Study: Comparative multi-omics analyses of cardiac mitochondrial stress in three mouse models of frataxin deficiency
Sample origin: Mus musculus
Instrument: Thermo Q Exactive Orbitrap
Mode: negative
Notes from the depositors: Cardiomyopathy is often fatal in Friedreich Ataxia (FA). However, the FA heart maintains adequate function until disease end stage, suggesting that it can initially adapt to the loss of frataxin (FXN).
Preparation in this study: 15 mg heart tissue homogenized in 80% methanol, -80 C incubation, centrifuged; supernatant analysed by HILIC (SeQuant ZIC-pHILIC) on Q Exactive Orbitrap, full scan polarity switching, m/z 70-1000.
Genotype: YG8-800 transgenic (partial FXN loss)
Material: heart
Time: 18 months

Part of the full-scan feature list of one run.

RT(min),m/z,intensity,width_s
8.80,220.119,9.5e6,11
8.80,146.082,3.3e6,11
8.80,218.140,8.6e5,12
8.80,137.024,6.9e5,11
8.83,112.999,3.8e5,425
8.85,155.002,9.0e5,27
8.89,141.017,5.4e6,333
8.89,222.134,3.0e6,6
8.89,179.056,3.4e5,10
8.91,199.072,6.6e5,10
8.91,270.102,5.9e5,254
8.95,89.024,1.5e7,9
8.95,180.066,3.0e6,12
8.95,215.033,5.2e5,15
8.97,226.996,5.0e5,52
8.97,262.069,3.6e5,10
8.99,254.015,3.8e5,43
9.01,155.002,7.8e5,8
9.01,146.966,5.3e5,13
9.05,126.905,4.8e5,15
9.14,189.040,1.6e6,17
9.16,124.991,8.1e6,10
9.16,168.078,2.0e6,10
9.25,75.009,8.2e5,116
9.27,173.093,4.3e5,10
9.33,157.036,3.3e6,13
9.33,217.048,1.4e6,16
9.33,239.040,3.5e5,13
9.36,181.072,2.4e6,15
9.51,172.958,6.8e5,31
9.53,181.029,1.2e6,14
9.53,208.934,4.6e5,31
9.56,194.906,9.4e5,21
9.56,116.928,6.9e5,25
9.60,89.024,8.1e6,5
9.69,122.976,3.3e5,43
9.71,215.033,6.0e6,12
9.71,252.066,2.0e6,10
9.71,88.040,1.6e6,5
9.71,242.052,1.1e6,14
9.71,149.045,4.8e5,20
9.73,212.065,7.1e5,25
9.73,113.024,5.1e5,28
9.75,784.149,5.8e5,13
9.77,139.984,2.2e6,13
9.79,88.040,7.8e6,5
9.81,283.113,2.1e6,25
9.81,239.115,1.6e6,10
9.85,89.044,7.4e5,5
9.85,310.115,4.7e5,10
9.87,130.052,1.9e6,11
9.89,105.019,3.4e6,10
9.89,316.116,2.6e6,12
9.89,242.080,4.9e5,12
9.89,187.097,4.1e5,11
9.91,387.165,1.2e6,11
9.93,130.057,5.9e5,11
9.93,206.030,4.4e5,18
9.95,283.030,5.3e5,19
9.95,166.039,4.3e5,16
9.95,523.270,3.4e5,12
9.97,130.062,7.9e7,11
9.97,88.040,4.4e7,8
9.97,261.131,5.9e6,11
9.97,131.065,3.6e6,11
9.97,310.125,2.4e6,18
9.97,392.201,1.7e6,11
9.97,89.044,1.5e6,8
9.97,131.059,8.6e5,12
9.97,135.030,6.8e5,11
9.97,654.340,5.8e5,13
9.97,785.409,4.6e5,14
9.97,190.072,4.5e5,10
9.99,125.018,3.9e5,6
10.01,112.052,4.0e6,18
10.03,87.009,5.4e5,12
10.03,124.040,3.6e5,125
10.05,89.024,7.7e6,7
10.05,367.105,2.2e6,11
10.05,366.109,6.2e5,11
10.07,88.040,3.8e7,11
10.07,118.051,2.4e7,10
10.09,154.062,3.6e7,10
10.09,298.114,4.4e6,10
10.09,334.125,2.5e6,10
10.09,125.018,6.5e5,8
10.09,228.081,4.5e5,12
10.11,307.113,6.0e5,7
10.11,309.131,6.0e5,7
10.11,155.059,4.1e5,10
10.13,179.056,2.8e6,35
10.13,101.024,8.2e5,13
10.13,113.024,6.6e5,10
10.13,239.077,4.8e5,13
10.13,126.031,3.4e5,90
10.15,215.033,7.3e6,7
10.15,191.020,3.2e6,26
10.15,129.019,2.2e6,28
10.15,242.052,8.1e5,10
10.15,161.045,6.0e5,38
10.15,143.035,5.3e5,40
10.15,277.059,4.0e5,7
10.15,301.059,3.6e5,6
10.17,87.009,6.0e5,16
10.19,271.004,1.5e6,7
10.19,304.071,1.3e6,8
10.19,155.002,1.3e6,96
10.19,279.077,6.3e5,7
10.21,88.004,8.2e5,143
10.23,75.009,7.0e5,23
10.23,117.019,5.4e5,22
10.23,287.052,4.7e5,10
10.23,297.972,4.3e5,7
10.25,245.043,4.1e6,11
10.27,294.993,3.8e5,18
10.29,108.012,7.3e5,10
10.33,124.002,1.1e6,7
10.35,292.036,1.8e6,13
10.39,167.021,1.7e6,14
10.41,999.108,5.2e5,14
10.41,206.010,3.7e5,24
10.43,124.007,5.0e8,12
10.43,249.022,7.5e7,9
10.43,125.010,1.1e7,12
10.43,499.051,9.2e6,8
10.43,125.007,3.7e6,12
10.43,79.957,3.2e6,12
10.43,624.065,3.1e6,8
10.43,749.080,2.0e6,8
10.43,127.051,1.9e6,5
10.43,128.035,1.5e6,12
10.43,874.095,1.2e6,9
10.43,374.036,8.2e5,9
10.43,250.020,7.3e5,6
10.45,135.030,6.3e6,15
10.45,125.004,1.8e6,12
10.46,75.009,8.0e5,19
10.48,124.003,2.3e6,15
10.48,145.015,3.8e5,8
10.50,124.003,1.2e6,6
10.50,119.976,8.1e5,7
10.52,145.062,1.6e8,9
10.52,146.065,9.1e6,9
10.52,127.051,4.3e6,6
10.52,270.076,2.2e6,11
10.52,146.059,1.2e6,9
10.52,123.972,4.6e5,8
10.54,128.035,3.4e6,12
10.54,179.056,1.9e6,8
10.54,291.131,1.3e6,8
10.54,163.025,5.9e5,35
10.54,125.035,4.1e5,11
10.56,145.109,3.4e5,11
10.58,89.024,8.4e6,11
10.58,109.004,2.9e6,230
10.58,378.097,5.4e5,11
10.58,292.058,4.5e5,11
10.60,382.075,4.2e6,10
10.60,507.089,2.1e6,8
10.60,271.004,1.4e6,11
10.62,181.038,4.0e5,10
10.64,119.976,6.2e5,12
10.66,96.970,1.5e6,6
10.66,432.129,3.9e5,10
10.68,468.139,5.3e5,11
10.68,181.966,4.2e5,10
10.68,80.965,3.4e5,11
10.70,110.976,8.8e5,10
10.70,308.099,3.8e5,15
10.72,294.993,4.2e5,15
10.74,115.004,2.1e6,13
10.74,226.996,6.8e5,22
10.74,136.891,4.5e5,22
10.74,170.997,3.8e5,39
10.77,130.957,8.3e5,6
10.77,126.020,4.6e5,19
10.77,144.030,4.6e5,21
10.79,191.020,3.4e6,34
10.79,572.080,8.5e5,11
10.79,276.978,6.9e5,8
10.81,131.046,1.7e7,10
10.81,96.970,5.5e6,8
10.81,379.101,2.4e6,7
10.81,179.056,1.8e6,8
10.81,113.036,1.2e6,11
10.81,307.115,1.0e6,17
10.81,114.020,8.2e5,12
10.81,166.975,7.0e5,10
10.81,74.025,5.9e5,16
10.81,143.046,5.4e5,16
10.81,167.023,4.7e5,7
10.81,321.049,4.0e5,6
10.81,787.116,3.6e5,13
10.83,124.007,8.7e6,7
10.83,199.001,2.6e6,8
10.83,331.072,7.3e5,16
10.83,231.098,3.7e5,12
10.83,720.060,3.4e5,16
10.85,104.035,8.0e6,4
10.85,662.102,4.7e6,11
